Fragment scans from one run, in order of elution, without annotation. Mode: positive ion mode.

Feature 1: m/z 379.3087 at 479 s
BEGIN PEAKS
379.311 / 100
182.082 / 22
184.074 / 8
293.203 / 8
128.046 / 7
264.262 / 7
237.129 / 7
213.000 / 7
169.075 / 7
176.122 / 7
232.075 / 7
121.063 / 6
376.678 / 6
98.982 / 6
265.275 / 6
158.960 / 6
301.070 / 6
279.197 / 6
336.356 / 6
195.097 / 6
345.233 / 6
208.937 / 5
343.215 / 5
217.869 / 5
183.084 / 5
209.047 / 5
371.216 / 5
377.284 / 5
377.361 / 5
186.037 / 4
311.282 / 4
365.303 / 4
213.084 / 4
208.125 / 4
195.167 / 3
END PEAKS

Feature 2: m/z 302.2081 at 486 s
BEGIN PEAKS
175.063 / 100
186.057 / 58
147.067 / 50
302.211 / 48
188.069 / 47
189.079 / 31
146.059 / 28
176.070 / 27
174.056 / 25
286.179 / 25
287.193 / 21
148.072 / 18
106.069 / 18
202.084 / 16
284.161 / 15
214.087 / 13
210.103 / 13
172.081 / 12
231.122 / 12
117.074 / 11
119.050 / 11
200.072 / 11
172.908 / 11
154.061 / 10
147.105 / 10
174.874 / 10
215.098 / 10
158.152 / 10
132.047 / 10
149.052 / 10
231.170 / 10
285.738 / 10
133.049 / 10
187.054 / 9
285.167 / 9
145.103 / 9
END PEAKS

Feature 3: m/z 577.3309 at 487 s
BEGIN PEAKS
379.170 / 100
408.201 / 23
407.201 / 22
104.990 / 16
409.204 / 9
380.175 / 9
121.104 / 8
191.175 / 7
577.334 / 7
93.070 / 7
313.266 / 7
367.346 / 6
560.511 / 6
395.349 / 6
435.306 / 6
130.873 / 6
153.127 / 6
233.111 / 6
134.950 / 6
261.142 / 6
270.173 / 6
209.193 / 6
432.358 / 6
253.029 / 6
185.078 / 5
328.160 / 5
161.128 / 5
333.196 / 5
259.201 / 5
272.164 / 5
227.187 / 5
381.176 / 5
408.271 / 5
454.280 / 5
199.139 / 5
319.255 / 5
END PEAKS

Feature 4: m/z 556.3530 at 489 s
BEGIN PEAKS
409.292 / 100
211.130 / 93
357.188 / 74
556.353 / 60
410.294 / 41
187.056 / 25
239.161 / 25
385.220 / 21
169.048 / 21
358.191 / 21
386.222 / 8
229.138 / 8
212.129 / 6
411.311 / 5
357.230 / 5
412.295 / 5
554.401 / 5
495.200 / 4
201.169 / 4
359.193 / 4
252.162 / 4
170.073 / 4
361.672 / 4
124.998 / 4
126.060 / 4
153.802 / 4
213.135 / 4
94.998 / 4
154.133 / 4
182.156 / 4
222.153 / 4
402.208 / 4
341.171 / 4
548.360 / 4
144.068 / 4
98.942 / 4
END PEAKS

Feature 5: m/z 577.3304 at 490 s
BEGIN PEAKS
379.169 / 100
408.202 / 35
104.989 / 18
380.169 / 14
407.202 / 13
233.114 / 12
577.327 / 12
124.075 / 9
65.943 / 8
381.212 / 8
574.341 / 8
431.276 / 7
226.028 / 7
226.129 / 7
288.196 / 7
303.184 / 7
261.143 / 7
311.075 / 7
379.241 / 7
124.119 / 7
215.096 / 7
331.213 / 7
115.073 / 6
465.311 / 6
269.132 / 6
304.258 / 6
167.987 / 6
253.140 / 6
226.049 / 6
375.298 / 6
439.411 / 6
203.173 / 6
575.271 / 6
307.303 / 6
378.261 / 6
259.223 / 5
END PEAKS

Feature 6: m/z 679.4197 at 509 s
BEGIN PEAKS
679.417 / 100
184.072 / 9
535.482 / 5
537.500 / 5
434.186 / 4
269.132 / 4
267.125 / 4
251.060 / 3
401.285 / 3
170.159 / 3
186.081 / 3
641.846 / 3
284.332 / 3
418.188 / 3
150.068 / 3
282.275 / 3
453.218 / 3
220.176 / 3
264.250 / 3
138.057 / 3
171.221 / 3
241.122 / 3
415.165 / 3
496.294 / 3
354.226 / 3
536.484 / 3
392.261 / 3
452.050 / 3
291.195 / 2
345.189 / 2
441.316 / 2
473.166 / 2
140.074 / 2
369.303 / 2
492.248 / 2
179.110 / 2
END PEAKS

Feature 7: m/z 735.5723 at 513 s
BEGIN PEAKS
379.283 / 100
184.073 / 93
380.286 / 16
381.286 / 10
185.077 / 9
735.570 / 7
165.163 / 5
378.333 / 5
591.531 / 4
164.010 / 4
183.177 / 4
594.579 / 3
260.159 / 3
125.001 / 3
633.593 / 3
257.055 / 3
433.219 / 3
104.107 / 3
458.072 / 3
676.419 / 3
326.162 / 3
361.200 / 3
379.223 / 3
181.799 / 3
304.751 / 3
347.135 / 3
361.008 / 3
100.097 / 3
186.072 / 3
207.183 / 3
732.497 / 3
592.482 / 3
248.215 / 3
307.935 / 3
382.289 / 3
593.537 / 3
END PEAKS

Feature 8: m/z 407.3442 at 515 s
BEGIN PEAKS
407.341 / 100
184.073 / 59
264.269 / 15
265.274 / 11
405.343 / 10
135.113 / 8
387.367 / 7
240.127 / 7
368.376 / 7
211.131 / 7
281.134 / 7
120.004 / 7
292.302 / 7
369.277 / 7
391.341 / 6
89.057 / 6
293.241 / 6
265.247 / 6
388.275 / 6
266.274 / 6
151.103 / 6
365.228 / 6
320.205 / 5
344.426 / 5
81.067 / 5
176.070 / 5
277.980 / 5
405.295 / 5
391.309 / 5
233.152 / 5
267.160 / 5
361.775 / 5
325.204 / 5
195.129 / 4
303.230 / 4
306.197 / 4
END PEAKS

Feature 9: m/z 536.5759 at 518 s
BEGIN PEAKS
536.579 / 100
284.291 / 22
108.011 / 21
195.131 / 16
220.934 / 16
141.815 / 15
256.271 / 15
116.033 / 15
255.149 / 15
325.078 / 15
387.147 / 14
281.290 / 14
282.298 / 14
98.104 / 14
241.178 / 13
443.163 / 13
225.834 / 13
149.074 / 13
133.085 / 13
488.003 / 13
522.525 / 13
425.302 / 12
397.363 / 12
356.174 / 12
199.111 / 11
393.281 / 11
272.862 / 11
283.291 / 11
364.247 / 11
223.198 / 11
286.303 / 11
197.107 / 11
268.106 / 11
331.297 / 10
441.211 / 10
487.252 / 10
END PEAKS

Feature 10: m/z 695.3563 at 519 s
BEGIN PEAKS
659.290 / 100
581.242 / 77
637.306 / 73
582.246 / 40
526.184 / 21
638.305 / 20
461.810 / 16
147.114 / 15
527.176 / 15
286.306 / 14
184.076 / 14
269.178 / 13
495.453 / 13
566.064 / 13
178.008 / 12
405.256 / 12
409.167 / 12
224.992 / 12
627.981 / 12
693.707 / 12
156.138 / 11
578.547 / 11
124.124 / 11
660.294 / 11
337.031 / 11
354.338 / 11
129.119 / 10
293.315 / 10
349.226 / 10
520.269 / 10
168.059 / 10
498.311 / 10
521.448 / 9
675.230 / 9
693.472 / 9
354.851 / 9
END PEAKS

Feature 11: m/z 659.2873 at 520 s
BEGIN PEAKS
659.287 / 100
583.246 / 17
639.318 / 9
584.250 / 9
526.192 / 8
582.240 / 7
640.310 / 7
521.454 / 6
638.308 / 6
337.019 / 6
286.192 / 4
339.023 / 4
527.180 / 4
198.130 / 4
379.236 / 4
510.117 / 4
578.461 / 4
339.279 / 4
439.197 / 4
525.198 / 4
390.247 / 3
305.254 / 3
333.203 / 3
358.030 / 3
522.457 / 3
158.963 / 3
288.189 / 3
361.151 / 3
191.175 / 3
383.184 / 3
353.971 / 3
363.266 / 3
493.274 / 3
526.011 / 3
543.289 / 3
599.450 / 3
END PEAKS

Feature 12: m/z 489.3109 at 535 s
BEGIN PEAKS
489.312 / 100
111.047 / 16
133.084 / 14
184.073 / 13
124.080 / 12
355.326 / 12
132.097 / 12
350.193 / 11
431.317 / 11
247.107 / 10
200.054 / 10
365.341 / 10
446.274 / 10
281.093 / 10
298.248 / 10
98.984 / 9
376.308 / 9
414.395 / 9
176.064 / 8
395.325 / 8
195.067 / 8
197.094 / 8
295.115 / 8
315.159 / 8
365.755 / 8
209.120 / 7
486.288 / 7
197.046 / 7
469.320 / 7
318.176 / 7
202.214 / 6
447.261 / 6
155.087 / 6
331.018 / 6
263.042 / 6
247.235 / 6
END PEAKS

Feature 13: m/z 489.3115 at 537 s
BEGIN PEAKS
489.316 / 100
487.335 / 23
285.178 / 12
251.041 / 11
445.229 / 11
151.024 / 10
202.107 / 10
210.204 / 10
447.282 / 10
262.985 / 10
176.064 / 10
441.341 / 10
249.042 / 9
261.031 / 9
280.264 / 9
193.051 / 8
326.265 / 8
395.950 / 8
372.155 / 8
219.165 / 8
448.271 / 8
213.981 / 8
398.303 / 8
442.406 / 7
124.994 / 7
303.112 / 6
307.112 / 6
338.134 / 6
225.040 / 6
249.105 / 6
422.242 / 6
242.281 / 6
389.180 / 5
487.378 / 5
486.288 / 5
363.171 / 5
END PEAKS

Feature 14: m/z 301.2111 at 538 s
BEGIN PEAKS
175.063 / 100
188.071 / 43
186.056 / 31
146.061 / 29
199.065 / 23
200.066 / 20
147.067 / 19
189.077 / 19
286.179 / 18
187.060 / 17
173.083 / 13
117.072 / 13
123.066 / 13
135.091 / 13
198.088 / 12
176.064 / 12
77.036 / 11
287.179 / 11
162.109 / 11
97.104 / 11
261.951 / 11
112.989 / 11
244.141 / 10
256.274 / 10
284.158 / 10
176.085 / 10
184.084 / 10
105.037 / 10
162.053 / 10
174.058 / 9
258.124 / 9
133.072 / 9
144.104 / 9
229.114 / 9
202.085 / 9
242.117 / 9
END PEAKS

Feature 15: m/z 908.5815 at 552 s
BEGIN PEAKS
575.500 / 100
162.076 / 67
576.506 / 44
356.065 / 18
305.985 / 18
339.291 / 13
195.003 / 13
184.075 / 12
908.592 / 12
575.444 / 12
577.516 / 12
207.993 / 10
488.733 / 10
340.302 / 9
304.051 / 9
151.151 / 9
311.259 / 8
357.075 / 8
603.595 / 8
620.571 / 8
578.521 / 8
334.307 / 7
776.509 / 7
267.836 / 7
904.540 / 7
268.015 / 7
440.460 / 7
574.967 / 7
305.018 / 7
312.996 / 7
677.350 / 6
777.489 / 6
791.526 / 6
247.167 / 6
465.273 / 6
512.468 / 6
END PEAKS

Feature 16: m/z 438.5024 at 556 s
BEGIN PEAKS
438.502 / 100
87.048 / 17
134.092 / 14
202.013 / 14
214.217 / 13
375.286 / 13
325.286 / 13
88.069 / 12
288.203 / 12
166.127 / 11
326.351 / 11
348.287 / 10
195.125 / 10
187.148 / 10
419.375 / 10
147.010 / 10
399.176 / 10
273.059 / 9
335.387 / 9
434.493 / 9
242.281 / 9
272.150 / 9
341.233 / 9
240.114 / 8
280.294 / 8
363.155 / 8
436.360 / 8
249.145 / 7
161.040 / 7
239.843 / 7
270.317 / 7
279.134 / 7
233.048 / 7
326.303 / 7
337.177 / 7
228.987 / 6
END PEAKS

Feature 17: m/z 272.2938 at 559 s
BEGIN PEAKS
175.063 / 100
188.069 / 36
186.056 / 25
176.061 / 17
147.067 / 16
146.062 / 14
172.076 / 11
189.082 / 9
64.005 / 8
230.140 / 7
154.066 / 6
189.113 / 6
177.065 / 6
231.152 / 6
149.086 / 6
200.063 / 6
91.055 / 6
159.064 / 6
184.074 / 6
201.077 / 6
129.062 / 6
124.096 / 5
145.075 / 5
161.042 / 5
163.090 / 5
155.057 / 5
187.096 / 5
181.813 / 5
202.093 / 5
209.815 / 5
203.100 / 5
115.054 / 5
130.061 / 5
132.907 / 5
258.149 / 5
171.096 / 5
END PEAKS

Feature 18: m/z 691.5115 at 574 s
BEGIN PEAKS
691.510 / 100
184.073 / 45
689.495 / 41
353.229 / 26
280.264 / 23
325.221 / 18
548.468 / 17
304.196 / 16
547.476 / 16
97.063 / 16
123.121 / 16
124.082 / 15
549.478 / 15
575.408 / 14
546.388 / 14
95.043 / 14
337.194 / 14
402.340 / 13
671.464 / 13
689.674 / 13
133.084 / 13
166.096 / 13
85.098 / 13
164.010 / 13
187.080 / 13
251.233 / 12
355.143 / 12
97.098 / 12
149.047 / 12
255.769 / 12
351.206 / 12
551.385 / 12
121.100 / 12
138.059 / 12
405.320 / 12
641.422 / 12
END PEAKS

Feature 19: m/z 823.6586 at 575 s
BEGIN PEAKS
423.321 / 100
184.074 / 91
288.198 / 30
441.331 / 27
424.327 / 19
128.102 / 19
442.333 / 15
262.943 / 15
441.233 / 15
146.982 / 14
516.147 / 14
185.073 / 12
413.251 / 12
425.330 / 12
141.092 / 12
201.144 / 12
343.669 / 11
162.963 / 11
567.063 / 11
276.156 / 10
197.119 / 10
349.230 / 10
750.518 / 10
765.601 / 10
403.470 / 10
462.135 / 10
120.962 / 10
231.927 / 10
368.250 / 10
174.848 / 10
186.070 / 10
260.156 / 10
763.321 / 10
808.686 / 10
286.270 / 9
443.352 / 9
END PEAKS

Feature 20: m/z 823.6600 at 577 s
BEGIN PEAKS
423.322 / 100
424.325 / 39
184.071 / 34
441.339 / 26
146.982 / 12
640.500 / 12
442.327 / 11
823.655 / 10
639.490 / 10
286.180 / 9
95.082 / 8
763.480 / 8
288.194 / 7
683.597 / 7
764.499 / 7
764.591 / 7
132.106 / 7
378.208 / 7
483.255 / 6
120.964 / 6
425.340 / 6
684.592 / 6
782.564 / 6
497.150 / 6
619.606 / 6
295.228 / 6
819.529 / 6
819.659 / 6
820.700 / 6
306.972 / 6
302.192 / 6
492.171 / 6
590.495 / 6
324.738 / 5
406.190 / 5
426.893 / 5
END PEAKS

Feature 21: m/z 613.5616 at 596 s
BEGIN PEAKS
613.562 / 100
276.154 / 19
279.085 / 18
353.359 / 16
356.192 / 16
289.957 / 15
274.227 / 14
322.274 / 13
333.232 / 13
138.055 / 13
288.200 / 13
330.295 / 13
335.256 / 12
207.108 / 12
231.167 / 12
313.273 / 12
326.344 / 12
184.074 / 11
610.377 / 11
550.334 / 11
550.746 / 11
236.100 / 11
336.316 / 11
479.373 / 11
586.439 / 11
320.154 / 11
342.358 / 11
124.082 / 10
235.095 / 10
611.395 / 10
98.078 / 10
175.058 / 10
287.303 / 10
126.054 / 10
175.137 / 9
413.271 / 9
END PEAKS

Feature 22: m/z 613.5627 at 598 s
BEGIN PEAKS
613.562 / 100
274.186 / 14
127.060 / 11
205.111 / 11
117.089 / 10
597.452 / 10
90.975 / 10
207.105 / 10
276.172 / 10
280.085 / 10
282.268 / 10
283.264 / 10
234.236 / 9
611.453 / 9
161.131 / 9
546.365 / 9
353.353 / 9
104.108 / 9
119.083 / 9
164.917 / 9
196.227 / 9
205.085 / 9
259.246 / 9
370.358 / 8
470.372 / 8
172.031 / 8
251.098 / 8
503.311 / 8
275.182 / 8
257.169 / 8
184.077 / 8
297.175 / 8
339.378 / 8
353.228 / 8
610.441 / 7
176.060 / 7
END PEAKS

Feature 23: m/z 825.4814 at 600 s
BEGIN PEAKS
184.072 / 100
305.982 / 51
306.984 / 32
825.478 / 31
124.998 / 28
288.192 / 28
120.964 / 26
289.192 / 24
286.183 / 22
285.000 / 20
687.628 / 19
176.072 / 16
452.135 / 15
208.003 / 15
264.273 / 15
174.813 / 15
464.116 / 15
764.594 / 14
135.079 / 14
335.246 / 14
642.516 / 14
258.159 / 14
688.629 / 14
140.019 / 13
640.613 / 13
255.124 / 13
254.093 / 13
782.569 / 13
206.160 / 12
290.175 / 12
549.497 / 12
185.079 / 12
768.515 / 12
184.039 / 12
260.175 / 12
672.599 / 12
END PEAKS

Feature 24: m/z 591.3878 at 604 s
BEGIN PEAKS
591.387 / 100
211.055 / 29
327.335 / 25
479.261 / 24
589.393 / 24
310.308 / 22
589.491 / 20
267.139 / 18
481.276 / 18
546.362 / 18
589.557 / 18
547.354 / 17
588.545 / 17
501.267 / 16
239.234 / 16
182.159 / 16
326.320 / 15
228.110 / 15
265.927 / 15
184.072 / 14
193.047 / 14
411.387 / 14
479.305 / 14
311.314 / 14
302.149 / 13
384.325 / 13
425.411 / 12
219.166 / 12
296.292 / 12
171.081 / 12
325.337 / 12
528.363 / 12
250.003 / 12
308.301 / 12
149.056 / 11
195.004 / 11
END PEAKS

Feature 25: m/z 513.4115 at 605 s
BEGIN PEAKS
513.412 / 100
510.557 / 36
511.559 / 14
145.067 / 12
173.080 / 10
397.369 / 9
270.308 / 9
493.547 / 8
133.100 / 8
237.169 / 8
75.108 / 8
492.299 / 8
495.409 / 8
124.998 / 8
123.114 / 7
155.010 / 7
268.298 / 7
443.365 / 7
266.134 / 7
121.089 / 7
184.887 / 7
262.862 / 7
455.175 / 7
487.043 / 7
492.518 / 7
398.236 / 6
109.101 / 6
254.285 / 6
264.263 / 6
283.319 / 6
492.410 / 6
253.219 / 6
258.275 / 6
349.141 / 6
347.016 / 6
511.281 / 6
END PEAKS

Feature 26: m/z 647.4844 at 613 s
BEGIN PEAKS
647.487 / 100
645.464 / 24
335.219 / 12
391.246 / 9
630.606 / 9
645.421 / 9
264.271 / 8
315.300 / 8
509.457 / 7
307.143 / 7
142.944 / 7
168.034 / 7
525.856 / 7
282.084 / 7
163.115 / 7
111.068 / 7
245.198 / 7
310.010 / 7
545.343 / 7
116.065 / 7
101.067 / 7
645.523 / 7
111.091 / 6
554.213 / 6
135.116 / 6
209.113 / 6
505.342 / 6
180.115 / 6
610.726 / 6
153.050 / 6
261.231 / 6
131.085 / 6
237.108 / 6
333.206 / 6
431.392 / 6
628.579 / 6
END PEAKS

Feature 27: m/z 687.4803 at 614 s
BEGIN PEAKS
549.487 / 100
251.089 / 45
269.101 / 44
550.489 / 26
205.084 / 16
628.445 / 11
223.098 / 10
163.150 / 10
265.252 / 9
286.307 / 9
325.164 / 9
211.203 / 9
545.442 / 9
254.250 / 8
280.148 / 7
308.160 / 7
164.007 / 7
519.317 / 7
543.400 / 6
221.218 / 6
309.150 / 6
249.224 / 6
95.052 / 6
296.130 / 6
328.200 / 6
547.464 / 6
127.071 / 6
127.148 / 5
282.154 / 5
434.693 / 5
685.427 / 5
109.103 / 5
247.166 / 5
549.311 / 5
134.067 / 5
189.093 / 5
END PEAKS

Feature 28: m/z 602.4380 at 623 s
BEGIN PEAKS
225.076 / 100
602.437 / 88
207.063 / 26
341.346 / 25
600.412 / 19
490.305 / 18
545.370 / 17
197.076 / 15
299.143 / 14
226.080 / 14
105.069 / 13
161.059 / 13
489.324 / 13
494.276 / 12
594.549 / 11
321.127 / 11
322.145 / 11
545.412 / 11
433.255 / 10
491.314 / 10
381.145 / 10
123.112 / 10
237.077 / 10
434.243 / 10
281.137 / 9
190.055 / 9
163.074 / 9
205.193 / 9
209.089 / 9
223.055 / 8
600.535 / 8
190.121 / 8
179.071 / 8
208.067 / 8
265.126 / 8
395.309 / 8
END PEAKS

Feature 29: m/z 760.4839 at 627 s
BEGIN PEAKS
184.072 / 100
760.484 / 65
185.076 / 16
478.229 / 7
413.207 / 7
757.566 / 6
441.246 / 6
167.977 / 6
575.507 / 5
506.253 / 5
185.988 / 5
360.195 / 4
74.016 / 4
616.511 / 4
288.196 / 4
310.002 / 4
665.553 / 4
756.556 / 4
576.516 / 4
131.032 / 4
392.327 / 4
265.106 / 4
550.199 / 4
672.891 / 4
447.252 / 4
177.144 / 3
417.240 / 3
503.368 / 3
194.950 / 3
327.278 / 3
414.831 / 3
135.095 / 3
151.107 / 3
479.230 / 3
573.408 / 3
436.223 / 3
END PEAKS

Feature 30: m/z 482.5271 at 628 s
BEGIN PEAKS
482.527 / 100
464.519 / 20
254.284 / 17
326.305 / 16
370.328 / 15
282.324 / 14
133.085 / 13
465.518 / 12
125.071 / 10
244.261 / 9
286.304 / 9
174.201 / 9
146.045 / 9
227.179 / 9
150.019 / 8
226.253 / 8
246.806 / 8
101.055 / 8
466.515 / 8
371.328 / 8
231.251 / 7
368.355 / 7
153.053 / 7
105.063 / 7
337.366 / 7
436.421 / 7
480.547 / 7
260.155 / 7
258.276 / 7
391.193 / 6
438.367 / 6
264.265 / 6
243.116 / 6
464.465 / 6
227.257 / 6
255.289 / 6
END PEAKS

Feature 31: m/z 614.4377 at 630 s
BEGIN PEAKS
614.437 / 100
502.313 / 46
503.313 / 25
310.312 / 23
372.181 / 15
206.108 / 12
390.196 / 11
551.249 / 11
566.568 / 10
612.642 / 10
163.115 / 10
249.128 / 9
305.257 / 9
316.107 / 9
311.313 / 9
530.309 / 9
229.095 / 9
300.304 / 8
93.065 / 8
190.930 / 8
204.140 / 8
319.183 / 8
567.568 / 8
463.473 / 8
282.281 / 8
90.067 / 8
506.450 / 8
359.901 / 7
239.097 / 7
570.527 / 7
588.413 / 7
612.460 / 7
328.337 / 7
456.375 / 7
611.349 / 7
283.281 / 7
END PEAKS

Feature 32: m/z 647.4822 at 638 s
BEGIN PEAKS
647.486 / 100
645.480 / 26
87.046 / 18
335.174 / 15
341.360 / 15
645.610 / 14
124.999 / 14
246.149 / 14
336.228 / 13
405.170 / 13
91.051 / 13
367.372 / 13
324.305 / 13
519.410 / 13
264.270 / 12
627.455 / 12
389.240 / 12
627.161 / 12
178.115 / 12
233.082 / 12
513.014 / 11
351.344 / 11
606.976 / 11
367.241 / 11
315.290 / 11
488.853 / 11
495.397 / 11
277.232 / 11
333.193 / 11
335.221 / 11
336.146 / 11
511.260 / 11
547.403 / 11
645.565 / 11
236.063 / 10
306.243 / 10
END PEAKS

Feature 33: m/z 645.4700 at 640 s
BEGIN PEAKS
645.466 / 100
643.400 / 19
387.160 / 16
314.285 / 15
117.093 / 14
184.077 / 14
235.211 / 14
288.049 / 14
171.073 / 13
95.084 / 13
128.147 / 13
199.078 / 13
283.282 / 13
335.228 / 13
389.257 / 13
136.103 / 12
144.104 / 12
310.176 / 12
376.255 / 11
589.569 / 11
258.159 / 11
333.197 / 11
235.163 / 10
239.250 / 10
293.207 / 10
264.267 / 10
593.761 / 10
295.219 / 10
535.323 / 10
236.163 / 9
469.331 / 9
183.000 / 9
590.501 / 9
152.082 / 9
183.212 / 9
337.237 / 9
END PEAKS

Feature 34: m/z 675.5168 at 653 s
BEGIN PEAKS
675.519 / 100
673.490 / 70
335.214 / 22
672.485 / 21
337.240 / 19
549.490 / 17
671.480 / 16
562.345 / 15
268.272 / 13
393.269 / 12
489.006 / 12
178.125 / 11
414.651 / 11
248.155 / 10
391.247 / 10
209.116 / 10
328.229 / 10
339.313 / 10
432.210 / 10
672.642 / 10
549.307 / 10
605.377 / 10
552.026 / 9
381.315 / 9
261.170 / 9
334.202 / 9
497.154 / 9
227.126 / 9
260.165 / 9
177.110 / 9
283.254 / 9
640.633 / 8
657.512 / 8
195.095 / 8
663.459 / 8
317.209 / 8
END PEAKS

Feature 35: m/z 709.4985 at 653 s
BEGIN PEAKS
641.512 / 100
260.163 / 67
571.465 / 50
549.485 / 49
642.514 / 39
669.447 / 35
261.166 / 21
164.007 / 18
120.970 / 15
590.490 / 14
339.287 / 14
164.030 / 13
184.070 / 13
528.755 / 13
643.516 / 13
341.348 / 12
670.453 / 12
323.285 / 12
239.243 / 12
185.100 / 11
115.076 / 11
572.478 / 11
706.529 / 11
644.520 / 11
309.276 / 10
142.104 / 10
186.081 / 10
97.104 / 10
594.414 / 10
413.219 / 9
149.137 / 9
698.649 / 9
705.689 / 9
706.458 / 9
151.110 / 9
195.065 / 9
END PEAKS

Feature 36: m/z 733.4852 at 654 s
BEGIN PEAKS
733.487 / 100
297.094 / 26
184.073 / 21
353.155 / 17
120.965 / 16
207.109 / 15
597.472 / 15
575.499 / 15
279.087 / 15
354.159 / 15
298.098 / 14
695.463 / 14
730.526 / 14
441.233 / 13
218.924 / 11
257.106 / 11
143.104 / 11
164.009 / 10
673.472 / 10
592.572 / 10
151.078 / 10
171.112 / 9
675.495 / 9
674.476 / 9
261.105 / 9
360.162 / 9
561.349 / 9
562.382 / 9
433.998 / 9
83.086 / 9
731.531 / 8
597.479 / 8
185.069 / 8
227.037 / 8
226.953 / 8
675.466 / 8
END PEAKS

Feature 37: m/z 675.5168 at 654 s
BEGIN PEAKS
675.515 / 100
673.500 / 39
335.225 / 29
522.535 / 20
186.113 / 17
334.217 / 17
391.235 / 17
137.069 / 16
276.160 / 15
115.086 / 15
249.127 / 15
152.079 / 15
605.355 / 15
672.589 / 15
125.090 / 14
275.906 / 14
337.247 / 14
269.172 / 13
393.305 / 13
317.202 / 13
335.263 / 13
219.166 / 12
246.992 / 12
260.166 / 12
671.435 / 12
117.016 / 12
285.239 / 12
615.497 / 12
673.296 / 12
336.230 / 12
367.373 / 11
657.533 / 11
533.463 / 11
562.344 / 11
672.249 / 11
413.349 / 11
END PEAKS

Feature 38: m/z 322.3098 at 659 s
BEGIN PEAKS
322.310 / 100
97.055 / 18
110.061 / 14
144.078 / 13
98.057 / 13
175.066 / 13
159.066 / 11
179.047 / 10
292.265 / 10
111.066 / 10
239.119 / 10
124.078 / 8
283.168 / 8
191.090 / 8
166.128 / 8
264.128 / 8
320.182 / 8
209.165 / 7
170.055 / 5
END PEAKS

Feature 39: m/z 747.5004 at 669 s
BEGIN PEAKS
747.497 / 100
251.092 / 32
269.100 / 27
744.532 / 25
635.371 / 22
605.554 / 19
184.073 / 18
606.563 / 16
745.549 / 13
575.364 / 13
252.101 / 12
604.528 / 9
189.097 / 8
576.350 / 8
131.035 / 8
743.514 / 8
291.195 / 8
122.107 / 8
124.089 / 8
151.144 / 8
198.052 / 8
394.263 / 8
689.479 / 8
253.108 / 8
127.085 / 8
538.564 / 7
687.489 / 7
233.077 / 7
101.070 / 7
262.144 / 7
675.530 / 7
207.100 / 7
316.187 / 7
420.267 / 7
123.094 / 7
168.911 / 7
END PEAKS

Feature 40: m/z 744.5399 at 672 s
BEGIN PEAKS
269.103 / 100
744.538 / 45
251.090 / 41
687.471 / 17
270.104 / 16
184.074 / 14
233.085 / 14
381.235 / 13
223.095 / 12
742.642 / 10
740.500 / 9
603.526 / 9
615.488 / 9
606.549 / 9
742.535 / 8
309.149 / 8
308.143 / 8
164.010 / 7
205.082 / 7
605.554 / 7
281.154 / 6
285.249 / 6
572.394 / 6
520.297 / 6
666.543 / 6
688.508 / 6
143.120 / 6
321.109 / 6
400.915 / 6
469.563 / 6
223.145 / 5
603.561 / 5
309.298 / 5
53.032 / 5
83.083 / 5
290.144 / 5
END PEAKS

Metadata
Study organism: Homo sapiens
Acquired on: maXis
Preparation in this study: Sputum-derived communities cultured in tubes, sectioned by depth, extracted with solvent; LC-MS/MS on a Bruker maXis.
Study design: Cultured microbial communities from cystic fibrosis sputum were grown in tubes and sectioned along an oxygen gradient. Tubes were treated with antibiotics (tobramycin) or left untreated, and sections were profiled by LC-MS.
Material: sputum culture section
Treatment: untreated
Title: 3D WinCF Tubes
MassIVE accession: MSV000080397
